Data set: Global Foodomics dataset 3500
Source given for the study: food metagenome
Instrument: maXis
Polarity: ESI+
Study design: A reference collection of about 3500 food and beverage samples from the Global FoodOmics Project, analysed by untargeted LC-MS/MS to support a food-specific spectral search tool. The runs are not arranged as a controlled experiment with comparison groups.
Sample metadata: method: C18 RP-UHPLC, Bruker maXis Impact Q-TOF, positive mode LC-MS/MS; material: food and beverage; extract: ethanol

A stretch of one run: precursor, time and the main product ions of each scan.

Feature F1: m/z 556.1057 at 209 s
(162.0364 | 1000)
(127.0371 | 158)
(159.0274 | 147)
(145.0511 | 113)
(163.0378 | 73)
(109.0263 | 60)
(231.0511 | 46)
(105.0179 | 40)

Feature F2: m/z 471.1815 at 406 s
(471.1807 | 1000)
(335.1885 | 312)
(317.1775 | 282)
(453.1721 | 251)
(136.9309 | 191)
(154.9416 | 171)
(210.9671 | 147)
(228.9762 | 140)
(397.1454 | 119)
(172.9509 | 107)
(190.9605 | 88)
(318.1849 | 80)
(454.1760 | 71)
(246.9889 | 56)
(336.1983 | 44)
(192.9557 | 42)

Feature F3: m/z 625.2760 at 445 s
(622.0292 | 1000)
(623.0306 | 249)
(540.0056 | 126)
(558.0157 | 47)
(477.9882 | 45)
(475.9932 | 28)
(413.9792 | 26)
(393.9664 | 26)
(541.0069 | 25)
(455.9870 | 22)
(257.1515 | 22)
(415.9725 | 19)
(239.1400 | 19)
(258.1568 | 15)
(351.9583 | 15)
(331.9529 | 13)
(289.9420 | 10)

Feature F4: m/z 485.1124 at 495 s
(485.1145 | 1000)
(225.0535 | 49)

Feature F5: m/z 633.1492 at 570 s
(633.1517 | 1000)
(223.0652 | 70)
(357.0671 | 60)
(300.0652 | 33)
(356.0671 | 30)
(358.0673 | 25)
(411.3459 | 25)

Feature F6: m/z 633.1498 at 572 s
(633.1501 | 1000)
(357.0695 | 63)
(355.0676 | 42)
(301.0579 | 41)
(356.0694 | 36)
(299.0588 | 30)
(225.0575 | 26)
(287.0042 | 25)
(223.0632 | 24)
(358.0673 | 18)
(227.0377 | 18)
(285.0116 | 17)
(373.0963 | 15)
(300.0630 | 13)
(359.0292 | 13)

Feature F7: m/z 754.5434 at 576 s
(754.5443 | 1000)
(184.0733 | 61)
(751.4593 | 5)

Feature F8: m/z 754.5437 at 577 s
(754.5441 | 1000)
(184.0702 | 64)
(574.4842 | 6)
(500.3156 | 6)

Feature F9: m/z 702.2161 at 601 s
(355.0692 | 1000)
(184.0725 | 762)
(299.0582 | 670)
(223.0637 | 511)
(359.0277 | 432)
(371.0975 | 324)
(429.0909 | 320)
(356.0689 | 311)
(225.0409 | 242)
(285.0110 | 242)
(357.0661 | 224)
(360.0293 | 198)
(341.0166 | 175)
(301.0552 | 165)
(281.0546 | 134)
(167.0561 | 123)
(149.0422 | 116)
(430.0807 | 114)
(373.0849 | 107)
(603.5358 | 97)
(300.0663 | 93)
(445.1167 | 91)
(358.0744 | 84)
(431.0888 | 82)
(286.0085 | 78)
(286.9979 | 72)

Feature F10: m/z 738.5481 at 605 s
(738.5490 | 1000)
(184.0740 | 18)
(602.5224 | 14)

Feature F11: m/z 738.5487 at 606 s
(738.5514 | 1000)
(184.0733 | 58)
(597.4904 | 58)
(598.4962 | 32)

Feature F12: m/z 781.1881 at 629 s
(781.1871 | 1000)
(184.0722 | 234)
(356.0691 | 44)
(355.0692 | 43)
(361.0259 | 34)
(357.0655 | 31)
(284.8143 | 27)
(301.0578 | 26)
(359.0260 | 23)
(373.1017 | 22)
(285.0106 | 22)
(185.0742 | 18)
(223.0629 | 17)
(299.0653 | 16)
(429.0866 | 16)
(300.0601 | 15)
(371.0974 | 14)
(342.7768 | 14)
(225.0643 | 13)
(653.4830 | 13)
(343.0142 | 12)
